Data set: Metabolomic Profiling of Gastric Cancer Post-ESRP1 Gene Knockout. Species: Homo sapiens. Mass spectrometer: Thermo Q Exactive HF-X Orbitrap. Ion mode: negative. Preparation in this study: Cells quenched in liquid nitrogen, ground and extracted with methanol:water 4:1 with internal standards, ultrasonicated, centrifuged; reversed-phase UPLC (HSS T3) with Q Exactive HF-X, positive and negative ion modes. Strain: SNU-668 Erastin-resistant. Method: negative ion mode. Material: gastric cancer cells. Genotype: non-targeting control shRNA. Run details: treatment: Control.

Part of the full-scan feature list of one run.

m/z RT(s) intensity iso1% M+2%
266.0047 29 2.5e6 - -
272.0654 29 2.3e6 - -
172.8294 29 2.3e6 - -
294.0472 29 2.3e6 - -
135.8938 29 2.2e6 - -
206.0010 29 2.1e6 - -
565.0468 29 2.0e6 20 -
234.0437 29 1.7e6 - -
244.0226 29 1.5e6 - -
294.0691 29 1.4e6 - -
241.9602 29 1.3e6 - -
205.0825 29 1.3e6 - -
354.0721 29 1.3e6 - -
155.8647 29 1.3e6 - -
229.0115 29 1.3e6 - -
352.0056 29 1.1e6 - -
232.0936 29 1.1e6 - -
346.9913 29 1.1e6 - -
275.0540 29 1.1e6 - -
175.0848 29 1.1e6 - -
189.0343 29 1.0e6 - -
248.0208 29 9.9e5 - -
219.9782 29 9.8e5 - -
227.9832 29 9.7e5 - -
152.9950 29 9.3e5 - -
157.0611 29 9.3e5 - -
290.0055 29 8.6e5 - -
345.9451 29 8.5e5 - -
132.8992 29 8.3e5 - -
579.0254 29 7.8e5 - -
283.9449 29 7.6e5 - -
137.8909 29 7.5e5 - -
250.8604 29 7.4e5 - -
158.8459 29 6.3e5 - -
305.9795 29 6.1e5 - -
299.9189 29 6.0e5 - -
335.9496 29 5.9e5 - -
361.9188 29 5.8e5 - -
587.0294 29 5.6e5 - -
439.0854 29 5.4e5 - -
292.0025 29 5.4e5 - -
301.9159 29 4.1e5 - -
348.9885 29 4.0e5 - -
237.9884 29 3.7e5 - -
628.0554 29 3.7e6 20 -
120.0115 29 2.6e6 - -
445.0525 29 2.4e6 - -
523.0758 29 1.4e6 - -
686.0138 29 1.2e6 - -
644.0296 29 1.0e6 - -
726.0325 29 6.7e5 - -
701.9881 29 6.5e5 - -
268.0860 29 6.4e5 - -
748.0148 29 6.2e5 - -
209.0662 29 6.1e5 - -
119.9460 29 5.5e5 - -
92.9233 29 5.3e5 - -
306.7875 29 5.3e5 - -
488.7157 29 5.2e5 - -
425.9379 29 5.0e5 - -
585.0761 29 4.2e5 - -
187.0186 30 2.3e6 - -
343.9945 30 1.4e6 - -
260.0886 30 1.3e6 - -
366.0566 30 8.7e5 - -
545.0580 30 5.1e5 - -
428.0261 30 4.8e5 - -
402.9943 30 4.3e5 - -
533.1046 30 4.3e5 - -
266.8344 30 4.0e5 - -
233.0776 30 2.1e6 - -
321.2060 30 1.9e6 - -
203.0669 30 1.9e6 - -
269.0547 30 1.4e6 - -
266.0704 30 1.2e6 - -
426.0219 30 1.2e6 - -
201.1352 30 5.6e5 - -
322.0442 31 2.4e6 - -
105.0183 31 1.9e6 - -
347.0745 31 1.6e6 - -
613.1390 31 8.9e5 - -
261.0728 31 8.4e5 - -
402.9686 31 8.1e5 - -
143.0452 31 6.3e5 - -
247.0933 31 6.2e5 - -
149.0447 31 5.3e5 - -
216.0985 31 4.9e5 - -
207.8363 31 4.0e5 - -
229.0481 31 3.6e5 - -
540.0530 31 3.0e6 - -
380.9868 31 2.4e6 - -
157.0246 31 2.0e6 - -
199.0372 31 1.5e6 - -
404.0139 31 1.2e6 - -
173.0924 31 1.1e6 - -
384.0321 31 1.1e6 - -
442.9867 31 9.1e5 - -
347.0400 31 9.0e5 - -
382.9838 31 8.9e5 - -
211.0009 31 8.2e5 - -
